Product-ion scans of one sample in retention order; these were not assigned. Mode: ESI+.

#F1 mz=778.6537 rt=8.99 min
88.077=5
184.070=1
221.047=5
387.284=1
389.303=2
461.294=1
473.325=6
479.372=2
491.336=1
505.388=1
521.457=5
547.471=25
549.484=6
575.499=54
577.517=2
605.545=3
663.606=5
725.602=3
731.588=1
743.617=20
761.627=3
778.649=100

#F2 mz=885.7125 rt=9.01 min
184.073=11
185.076=1
195.036=9
320.331=1
321.335=1
573.485=1
574.486=1
587.458=1
588.469=1
613.478=1
614.486=2
675.673=1
686.676=1
687.680=5
689.695=1
704.685=1
705.691=6
723.705=1
850.701=1
867.739=19
868.705=4
885.708=100

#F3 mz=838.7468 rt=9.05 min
311.256=1
313.271=1
521.454=13
523.470=4
547.470=48
548.471=3
549.485=100
550.490=1
551.498=5
564.467=1
565.474=6
567.494=1
575.500=12
576.502=1
577.514=6
579.520=1
655.617=4
779.609=10
803.707=26
820.699=1
821.717=22

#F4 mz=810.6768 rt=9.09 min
184.075=4
264.268=17
313.273=3
519.440=4
521.453=3
523.472=8
537.450=5
549.486=14
551.503=5
565.481=6
571.469=3
577.516=28
605.550=3
612.603=9
627.529=5
627.589=3
630.616=33
648.627=7
751.522=6
751.569=4
792.665=83
810.669=100

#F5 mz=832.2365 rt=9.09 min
184.073=10
281.053=2
355.067=3
575.501=1
647.594=1
689.641=9
690.644=100
691.647=56
832.238=16

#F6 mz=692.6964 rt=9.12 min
59.063=12
184.075=1
342.955=2
551.479=1
577.516=54
634.630=2
634.655=2
647.461=2
675.493=1
675.606=1
690.510=2
692.699=100

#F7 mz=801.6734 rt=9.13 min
59.063=2
184.073=19
264.270=2
265.268=1
545.444=1
591.587=1
602.588=1
603.588=5
604.607=1
620.599=1
621.598=6
639.639=1
660.591=1
660.615=1
766.638=1
783.651=15
784.652=1
799.071=1
801.676=100

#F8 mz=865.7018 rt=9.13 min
547.471=19
548.474=34
549.485=7
550.486=13
566.483=2
573.487=9
574.489=18
575.502=48
576.505=100
577.514=2
578.518=3
591.498=1
592.495=2
593.508=1
594.513=2
602.519=3
604.534=1
682.641=2
806.638=4
812.716=3
830.731=56
848.740=24

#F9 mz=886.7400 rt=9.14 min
184.074=5
339.288=6
425.399=7
573.487=6
575.501=4
587.466=8
589.479=16
591.499=5
599.505=5
601.520=5
603.537=2
613.483=3
615.496=11
689.638=16
706.700=4
707.650=4
724.715=7
851.716=2
868.743=3
869.718=12
878.711=1
886.735=100

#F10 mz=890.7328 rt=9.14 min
311.257=2
313.273=2
337.273=3
339.288=4
573.485=45
575.501=57
576.504=5
577.512=6
590.482=3
591.492=14
593.511=4
599.501=8
601.517=44
603.530=13
617.509=10
618.520=2
619.521=8
705.664=2
832.680=4
837.728=5
855.740=100
873.748=33

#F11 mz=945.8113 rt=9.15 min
59.063=2
100.111=3
184.072=8
573.491=2
575.496=5
601.518=4
661.609=2
762.627=4
762.653=3
835.618=2
846.689=38
858.692=37
869.722=6
872.693=7
872.724=7
873.706=7
885.642=2
886.618=6
887.721=6
894.682=8
921.657=2
945.807=100

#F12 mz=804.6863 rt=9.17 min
100.113=2
124.998=1
184.073=13
185.076=1
265.252=1
547.466=1
549.486=1
573.505=1
575.501=4
577.512=1
601.508=1
605.554=1
619.566=2
642.627=1
662.618=1
663.610=4
689.641=22
746.555=1
746.606=3
787.594=1
787.626=1
804.681=100

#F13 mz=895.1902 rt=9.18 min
146.981=12
184.072=5
689.635=28
690.642=8
711.623=82
712.624=28
835.613=100
836.619=47
872.711=6
873.715=6
874.711=3
891.829=4
895.191=30

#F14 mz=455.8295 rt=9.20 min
86.099=2
124.999=2
162.947=1
163.015=2
166.064=1
320.190=1
321.211=100
322.215=2
339.220=9
407.321=15
425.329=2
445.272=2
455.832=32

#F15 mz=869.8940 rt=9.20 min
146.982=4
184.073=60
587.458=4
613.476=4
615.498=3
683.585=5
686.610=8
689.694=8
711.624=6
807.592=8
810.598=17
835.615=9
843.725=7
844.673=59
845.676=14
847.690=4
851.747=20
865.711=10
866.656=100
867.662=24

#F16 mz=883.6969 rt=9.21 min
184.073=12
689.641=2
711.622=8
835.615=12
872.706=100
873.709=5
874.710=1
875.716=1
883.698=19

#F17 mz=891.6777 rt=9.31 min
504.346=3
573.486=19
574.490=35
575.499=14
576.505=23
577.519=5
578.521=8
590.459=4
591.493=6
592.499=11
599.504=5
600.507=10
601.518=18
602.521=40
603.532=6
604.535=12
619.528=3
620.532=5
838.730=8
856.744=100
874.751=16
891.680=5

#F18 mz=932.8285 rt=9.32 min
184.074=7
185.077=2
599.502=1
603.534=3
615.497=3
873.709=13
874.713=100
881.759=2
894.689=2
897.750=2

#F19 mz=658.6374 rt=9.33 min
360.350=15
640.626=100
658.644=26

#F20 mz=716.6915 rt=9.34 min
59.063=33
325.274=1
339.288=4
378.272=2
412.337=1
434.334=1
460.350=1
575.493=1
575.533=4
600.519=3
606.599=1
680.623=3
681.600=1
681.619=1
714.312=1
714.403=3
716.687=100

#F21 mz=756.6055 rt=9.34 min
100.112=2
184.075=2
264.264=7
337.242=13
339.288=3
355.259=1
360.358=2
367.323=2
390.269=1
397.296=2
551.501=2
558.555=3
560.559=1
573.484=3
576.569=8
594.563=2
615.586=2
615.603=2
696.580=24
721.521=2
738.615=18
756.602=100

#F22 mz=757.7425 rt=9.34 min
55.057=2
83.088=2
100.113=31
146.980=2
184.074=4
264.279=4
265.275=2
337.244=8
338.247=5
339.282=2
367.325=1
559.565=1
577.562=2
675.593=23
696.584=2
697.532=1
697.580=10
698.507=2
739.606=7
739.623=1
739.643=6
757.740=100

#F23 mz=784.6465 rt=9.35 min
184.073=5
264.268=17
321.211=5
337.243=2
337.255=1
395.356=4
407.341=2
504.340=8
586.587=5
590.452=22
601.506=3
602.655=2
604.597=22
622.598=4
643.525=1
696.582=3
696.612=2
697.590=3
702.601=6
725.503=2
766.653=55
784.646=100

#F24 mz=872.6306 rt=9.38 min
86.099=4
125.001=8
184.073=100
184.851=4
184.964=6
185.070=3
185.169=4
504.342=3
590.450=3
608.462=10
687.624=5
689.641=4
869.907=32

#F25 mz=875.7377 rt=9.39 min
184.074=58
185.077=22
186.079=14
689.641=10
690.645=100
872.700=5
872.901=5

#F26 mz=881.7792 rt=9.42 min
59.064=3
184.073=16
549.482=2
550.487=3
564.503=2
577.517=2
578.520=4
581.479=2
582.474=2
590.523=2
607.491=3
608.502=6
698.610=3
740.668=2
822.593=4
838.628=3
846.750=2
864.659=2
868.666=2
872.705=100
873.710=99
874.706=3

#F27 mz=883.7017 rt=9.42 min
184.073=11
689.643=2
711.618=10
835.617=12
872.705=100
873.716=4

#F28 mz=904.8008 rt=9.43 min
59.063=9
184.074=9
575.502=15
577.517=19
587.500=35
589.514=9
591.528=5
599.508=4
601.513=8
603.533=24
604.518=4
605.480=33
607.508=6
627.535=5
631.491=22
633.528=8
719.681=9
846.682=91
851.748=9
869.758=100
887.724=5
887.749=4

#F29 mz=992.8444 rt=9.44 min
195.037=3
262.253=1
264.268=8
391.287=1
427.303=3
530.524=5
546.523=1
548.537=15
566.546=2
574.555=4
576.570=3
894.682=2
895.703=1
971.687=1
974.831=100
992.840=91

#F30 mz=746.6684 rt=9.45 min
107.083=1
161.133=2
175.150=2
184.073=46
187.144=2
189.165=2
201.160=2
203.183=5
259.207=2
259.237=1
265.251=1
269.227=10
287.237=13
339.292=3
361.274=18
425.399=93
552.605=27
604.517=2
605.549=100
631.573=2
711.635=24
729.636=39

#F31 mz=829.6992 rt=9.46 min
59.063=11
184.073=6
264.269=1
265.271=1
619.616=1
630.614=1
631.617=4
649.630=5
688.625=1
769.545=1
794.682=1
811.679=15
812.643=1
812.688=1
827.053=1
829.698=100

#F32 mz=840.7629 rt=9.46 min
311.261=2
313.275=3
543.437=6
545.449=3
549.486=81
551.501=100
552.503=2
553.507=2
566.487=5
567.488=8
568.444=2
569.451=9
571.457=3
572.474=3
573.482=22
574.486=2
575.490=2
599.498=3
781.629=2
805.724=8
823.677=21
823.730=14

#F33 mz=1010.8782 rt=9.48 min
264.268=6
546.520=1
562.555=2
574.553=16
576.570=3
592.563=13
602.584=1
816.676=1
992.843=100

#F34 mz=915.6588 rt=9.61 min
195.035=85
575.511=6
577.511=8
598.489=10
599.505=5
600.506=10
601.515=26
602.523=51
603.525=21
604.536=31
614.479=6
615.491=47
616.494=100
617.510=17
618.515=34
711.626=7
835.614=14
880.747=25
894.676=8
894.710=7
898.751=84
915.670=73

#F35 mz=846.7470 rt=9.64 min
100.113=17
184.074=52
185.074=5
661.610=100
788.614=7
811.695=3
843.974=3

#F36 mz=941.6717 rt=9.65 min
116.968=5
195.036=100
604.536=1
622.489=2
747.610=1
795.655=1
906.750=2
924.760=2
924.805=1
941.669=76

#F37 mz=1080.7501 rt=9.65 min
184.074=6
601.574=1
886.721=100
1004.884=1
1045.879=22
1063.896=10
1080.748=30

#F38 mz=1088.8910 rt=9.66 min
264.267=2
480.295=1
620.593=2
622.598=2
626.583=6
628.601=2
640.619=6
644.596=4
646.607=2
662.596=1
730.578=1
790.680=2
791.654=1
835.618=3
886.718=1
891.833=1
894.682=48
1053.880=6
1070.884=65
1071.896=3
1071.939=1
1088.889=100

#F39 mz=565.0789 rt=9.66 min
116.969=3
195.036=27
268.951=2
295.002=1
310.998=5
329.007=12
353.044=3
371.054=100
565.081=7

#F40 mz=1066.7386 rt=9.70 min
184.074=7
621.601=1
622.604=1
872.706=100
1048.900=12
1066.736=24

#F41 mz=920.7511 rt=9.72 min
465.357=6
467.374=3
491.372=4
493.387=6
503.407=3
573.486=3
575.502=19
577.518=3
601.518=10
603.533=100
604.538=3
605.545=9
620.531=4
621.536=8
631.564=4
735.636=4
757.633=4
764.638=5
775.664=8
885.786=29
903.795=14
920.759=94

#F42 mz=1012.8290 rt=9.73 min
265.252=1
311.257=2
313.274=18
339.289=2
341.304=2
401.290=1
409.296=2
427.304=4
429.317=1
549.487=5
551.503=17
569.512=2
577.516=4
594.577=2
612.592=4
818.662=4
818.720=1
832.809=2
850.826=2
994.860=2
995.857=2
1012.835=100

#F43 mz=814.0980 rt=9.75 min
125.000=3
184.073=100
185.077=2
264.270=9
265.272=4
479.408=4
481.420=2
505.419=3
507.442=6
519.435=2
533.467=3
535.472=5
541.427=2
547.469=4
547.491=2
549.482=6
633.620=5
633.644=4
634.641=2
795.682=21
796.681=7
796.719=2

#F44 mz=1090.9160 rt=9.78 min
264.268=3
265.254=1
409.294=1
427.306=5
616.600=1
628.600=15
630.618=2
646.611=19
664.617=3
896.697=1
896.741=1
1055.899=2
1072.907=100
1073.905=2
1090.912=50

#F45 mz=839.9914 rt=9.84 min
184.075=30
507.432=20
519.432=18
533.453=39
547.464=45
549.484=29
550.483=25
552.493=29
565.524=17
566.478=27
575.506=21
577.513=25
578.519=21
579.525=88
580.523=100
656.611=49
656.633=36
774.556=15
780.627=39
804.733=20
822.613=15
822.725=25

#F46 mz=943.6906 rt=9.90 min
116.970=8
143.118=5
195.036=100
547.471=11
548.475=6
597.479=6
598.484=14
603.433=3
604.524=5
621.476=9
622.507=5
623.504=4
624.521=4
643.513=2
797.668=3
861.677=4
883.660=9
883.696=5
884.684=4
926.629=4
926.800=10
943.687=47

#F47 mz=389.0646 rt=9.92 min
116.969=30
134.978=5
152.989=2
195.037=100
329.005=1
371.055=18
389.068=5

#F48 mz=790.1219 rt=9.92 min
124.997=4
125.004=4
184.073=100
185.075=16
195.034=2
517.432=5
519.433=8
519.467=8
547.460=3
549.502=8
551.492=3
573.482=3
575.504=15
605.550=89
605.590=3

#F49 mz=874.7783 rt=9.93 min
100.113=10
184.073=66
185.076=12
186.079=4
689.643=100
871.922=4

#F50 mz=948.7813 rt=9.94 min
339.290=1
463.379=1
465.389=1
491.371=5
493.388=14
503.412=6
504.414=2
505.422=3
507.369=4
509.380=3
533.418=2
601.516=10
603.530=13
617.511=1
761.646=3
763.661=3
785.666=2
792.670=2
802.688=2
803.688=4
803.718=2
948.782=100

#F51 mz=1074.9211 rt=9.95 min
262.253=1
264.268=5
427.304=3
612.605=7
614.622=1
628.599=1
630.615=19
648.626=3
1056.909=100
1074.918=54

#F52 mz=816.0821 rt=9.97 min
124.999=3
184.074=100
185.078=2
427.015=2
545.458=3
549.486=4
575.525=2
653.680=3
797.677=2
798.764=2
799.690=1
813.055=2

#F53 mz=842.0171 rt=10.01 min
184.072=42
507.445=12
509.457=6
521.451=45
533.429=7
533.453=14
535.469=100
545.451=8
547.466=45
549.478=25
561.479=17
563.506=12
569.452=9
570.558=12
571.445=9
571.480=14
575.500=43
575.532=5
603.540=12
823.718=8
825.689=7
842.024=20

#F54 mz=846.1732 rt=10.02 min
237.221=2
261.222=2
263.237=2
545.454=7
546.458=13
547.470=32
548.472=58
549.482=16
550.489=22
571.470=9
572.474=22
573.484=54
574.487=100
575.495=14
576.504=8
599.502=6
600.504=16
601.513=5
602.520=8
810.700=5
828.712=22
829.713=4

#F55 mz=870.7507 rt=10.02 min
237.221=6
245.226=5
261.221=10
263.236=13
311.258=8
319.262=4
337.273=9
525.463=3
571.466=47
573.481=83
574.491=5
574.851=4
575.053=5
575.495=39
597.484=10
599.496=100
601.103=4
601.508=15
835.711=19
853.717=82
867.958=8
870.742=50

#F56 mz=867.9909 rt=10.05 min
311.244=22
313.269=27
523.438=28
523.470=93
547.468=100
549.482=31
552.496=45
569.454=19
571.473=45
573.469=28
575.500=19
576.503=29
578.519=21
594.492=38
595.472=43
596.469=17
597.476=21
601.514=49
623.490=25
851.695=19
851.720=30
853.709=38

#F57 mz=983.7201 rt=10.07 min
104.071=1
116.968=4
156.141=1
184.073=7
195.036=100
600.501=1
788.608=17
789.615=65
789.688=4
825.681=4
901.721=78
923.727=4
925.701=2
951.795=2
983.714=88

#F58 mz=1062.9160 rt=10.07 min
264.268=6
427.304=3
600.604=6
616.603=2
618.613=18
630.618=1
636.625=3
644.629=1
1044.909=100
1062.920=75

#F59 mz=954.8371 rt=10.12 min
83.090=1
88.078=2
100.112=8
101.119=2
184.074=7
521.452=1
547.469=3
547.494=1
575.491=1
576.517=1
601.504=1
601.537=1
607.562=1
760.503=1
760.581=53
760.656=5
820.689=2
820.725=4
820.757=3
879.738=2
879.753=3
954.834=100

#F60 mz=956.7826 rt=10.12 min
100.113=9
104.072=3
153.063=6
153.104=1
154.103=2
154.131=7
154.160=1
184.071=9
487.365=8
603.547=9
761.601=23
762.589=100
768.621=8
794.713=16
797.609=11
798.628=11
814.629=8
826.684=11
826.713=14
898.713=9

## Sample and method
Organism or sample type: Mus musculus
Time: 36 weeks of age
Material: sciatic nerve
Strain: BTBR
Treatment: control diet
Method: QTOF positive mode
Genotype: ob/+ heterozygote
Dataset: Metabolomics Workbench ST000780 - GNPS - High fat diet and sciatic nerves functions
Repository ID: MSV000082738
